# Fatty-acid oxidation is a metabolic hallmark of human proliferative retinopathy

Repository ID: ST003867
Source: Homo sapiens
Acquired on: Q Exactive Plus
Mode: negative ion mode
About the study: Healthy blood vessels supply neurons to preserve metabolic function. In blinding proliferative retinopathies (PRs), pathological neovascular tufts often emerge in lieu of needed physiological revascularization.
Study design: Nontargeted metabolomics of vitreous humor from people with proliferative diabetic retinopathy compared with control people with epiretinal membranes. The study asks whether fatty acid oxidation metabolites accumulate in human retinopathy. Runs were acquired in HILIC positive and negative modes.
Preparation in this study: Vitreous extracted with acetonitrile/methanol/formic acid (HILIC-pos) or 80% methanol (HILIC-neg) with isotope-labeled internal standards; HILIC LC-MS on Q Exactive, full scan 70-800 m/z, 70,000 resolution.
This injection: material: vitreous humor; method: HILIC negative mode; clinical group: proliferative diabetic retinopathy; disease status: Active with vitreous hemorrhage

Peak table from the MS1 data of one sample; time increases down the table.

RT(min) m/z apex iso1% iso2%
0.34 110.993 2.2e5 - -
0.34 84.020 1.4e5 - -
0.35 75.009 1.7e5 - -
0.35 96.009 1.8e5 - -
0.35 170.971 1.6e5 - -
0.36 274.060 3.9e5 - -
0.36 119.017 8.5e5 5 -
0.36 141.001 2.0e5 - -
0.36 117.001 1.5e5 - -
0.36 198.966 2.9e5 - -
0.36 124.012 1.8e5 - -
0.36 134.973 1.7e5 - -
0.37 130.944 3.4e5 - -
0.37 148.989 2.7e5 - -
0.37 194.940 2.1e5 - -
0.37 77.970 1.6e5 - -
0.37 89.024 1.0e6 - -
0.37 100.934 7.5e5 - -
0.37 175.051 2.4e5 - -
0.38 105.989 7.9e5 - -
0.38 116.929 1.6e5 - -
0.39 142.020 5.4e5 - -
0.39 99.006 3.9e5 - -
0.39 212.058 2.0e5 - -
0.39 175.035 2.0e5 - -
0.39 100.934 8.1e5 - -
0.41 214.082 5.0e5 13 -
0.41 89.025 1.1e6 - -
0.41 78.967 1.4e5 - -
0.41 110.993 3.1e5 - -
0.42 212.095 1.5e5 - -
0.42 214.079 3.8e5 - -
0.43 212.062 3.6e5 - -
0.43 137.036 1.6e5 - -
0.43 212.067 1.0e6 - -
0.43 110.993 3.1e5 - -
0.44 89.024 1.3e6 - -
0.44 146.966 1.1e6 - -
0.44 175.036 2.1e5 - -
0.44 176.984 6.6e5 - -
0.44 130.944 3.5e5 - -
0.44 247.940 1.5e5 - -
0.45 212.058 1.9e5 - -
0.45 89.024 1.4e6 - -
0.45 127.001 5.1e5 - -
0.45 130.087 1.5e5 - -
0.48 175.050 2.3e5 - -
0.48 175.052 1.9e5 - -
0.49 130.087 1.6e5 - -
0.49 115.921 1.5e5 - -
0.50 100.934 8.3e5 - -
0.50 130.944 4.2e5 - -
0.51 177.040 1.2e6 10 -
0.51 175.035 2.4e5 - -
0.51 155.947 4.3e5 - -
0.51 141.001 1.8e5 - -
0.52 95.980 2.0e5 - -
0.52 101.024 1.4e5 - -
0.52 78.967 1.4e5 - -
0.53 100.934 9.7e5 - -
0.53 113.022 6.8e5 - -
0.53 175.051 2.4e5 - -
0.53 257.070 1.5e5 - -
0.54 212.083 7.3e5 - -
0.54 254.961 2.9e5 - -
0.54 105.019 2.0e5 - -
0.58 175.037 2.2e5 - -
0.58 289.073 1.4e5 - -
0.58 100.934 9.6e5 - -
0.58 225.080 2.1e5 - -
0.58 85.027 1.6e5 - -
0.59 212.061 3.3e5 - -
0.59 141.001 1.7e5 - -
0.60 89.024 1.5e6 - -
0.60 110.993 3.0e5 - -
0.60 221.085 1.6e5 - -
0.61 176.976 1.8e5 - -
0.61 187.977 1.6e5 - -
0.62 146.966 6.6e5 - -
0.62 110.993 3.1e5 - -
0.62 330.998 2.1e5 - -
0.63 89.024 1.4e6 - -
0.63 215.005 2.5e5 - -
0.63 100.934 9.4e5 - -
0.63 174.962 1.9e5 - -
0.63 190.992 1.6e5 - -
0.64 212.092 2.4e5 - -
0.65 177.040 1.2e6 - -
0.65 141.001 1.7e5 - -
0.65 89.024 1.5e6 - -
0.65 175.036 2.3e5 - -
0.65 233.047 2.3e5 - -
0.65 212.058 1.8e5 - -
0.65 77.970 1.7e5 - -
0.66 188.977 2.1e5 - -
0.67 100.934 1.0e6 - -
0.68 90.986 1.7e6 - -
0.68 175.051 2.7e5 - -
0.69 119.017 9.5e5 - -
0.69 141.001 1.6e5 - -
0.69 212.057 1.5e5 - -
0.70 89.024 1.4e6 - -
0.70 174.955 6.3e5 - -
0.70 134.973 1.6e5 - -
0.70 115.921 1.5e5 - -
0.71 211.010 2.0e5 - -
0.71 202.986 2.7e5 - -
0.72 89.024 1.4e6 - -
0.72 276.943 1.5e5 - -
0.73 175.051 2.1e5 - -
0.73 100.934 1.0e6 - -
0.73 130.944 4.3e5 - -
0.75 175.051 2.7e5 - -
0.76 89.024 1.4e6 - -
0.76 212.062 3.5e5 - -
0.76 256.236 1.4e5 - -
0.77 89.024 1.4e6 - -
0.77 175.035 2.4e5 - -
0.78 175.036 2.5e5 - -
0.78 208.935 2.2e5 - -
0.78 312.987 1.8e5 - -
0.78 142.020 5.9e5 - -
0.79 141.001 1.7e5 - -
0.79 163.113 2.4e5 - -
0.80 100.934 8.7e5 - -
0.80 157.033 2.0e5 - -
0.80 187.973 1.2e6 - -
0.80 110.993 3.6e5 - -
0.80 175.051 2.6e5 - -
0.81 232.925 8.9e5 - -
0.81 196.994 2.5e5 - -
0.81 105.989 1.4e5 - -
0.82 115.921 1.8e5 - -
0.84 100.934 8.3e5 - -
0.85 89.025 1.4e6 - -
0.85 77.970 1.7e5 - -
0.86 246.940 7.5e5 - -
0.86 257.046 3.7e5 - -
0.86 148.989 2.1e5 - -
0.87 158.912 3.2e5 - -
0.87 233.924 1.7e5 - -
0.87 292.892 1.4e5 - -
0.87 155.947 3.8e5 - -
0.87 345.014 2.6e5 - -
0.87 175.050 2.5e5 - -
0.87 190.999 2.0e5 - -
0.87 173.958 9.8e5 - -
0.87 299.063 7.2e5 - -
0.87 260.956 2.5e5 - -
0.88 156.944 3.1e5 - -
0.88 232.979 2.8e5 - -
0.88 201.989 4.2e5 - -
0.90 141.001 1.4e5 - -
0.90 89.024 1.5e6 - -
0.90 130.944 4.1e5 - -
0.90 170.960 1.9e5 - -
0.91 182.979 2.6e5 - -
0.91 169.963 2.5e5 - -
0.91 110.993 3.1e5 - -
0.92 100.934 1.1e6 - -
0.92 77.970 1.7e5 - -
0.93 119.017 9.8e5 - -
0.94 695.316 4.5e5 43 -
0.94 155.002 4.4e5 - -
0.94 175.036 2.5e5 - -
0.94 447.135 1.5e5 - -
0.95 188.971 8.2e5 - -
0.95 130.944 4.2e5 - -
0.95 141.001 1.8e5 - -
0.95 110.993 3.1e5 - -
0.97 289.073 1.4e5 - -
0.97 205.160 2.6e5 - -
0.98 165.041 3.5e5 - -
0.98 157.123 1.4e6 - -
0.98 261.057 2.5e5 - -
0.98 313.079 2.2e5 - -
0.99 242.176 1.4e6 15 -
0.99 381.313 2.9e5 24 -
0.99 158.127 1.6e5 - -
0.99 96.977 1.4e5 - -
1.00 239.060 1.0e6 - -
1.00 287.213 3.6e5 - -
1.00 282.042 3.1e5 - -
1.00 212.059 1.9e5 - -
1.00 367.213 1.8e5 - -
1.00 223.028 4.1e5 - -
1.00 297.047 2.4e5 - -
1.00 226.182 2.0e5 - -
1.00 240.059 1.8e5 - -
1.00 186.114 1.7e5 - -
1.01 257.187 2.1e5 - -
1.01 415.235 1.6e5 - -
1.01 327.182 1.5e5 - -
1.01 313.166 1.3e5 - -
1.01 208.069 6.6e5 - -
1.02 285.101 1.5e6 - -
1.02 119.017 1.2e6 - -
1.02 205.054 3.0e5 - -
1.02 202.055 1.7e5 - -
1.02 414.255 1.7e5 - -
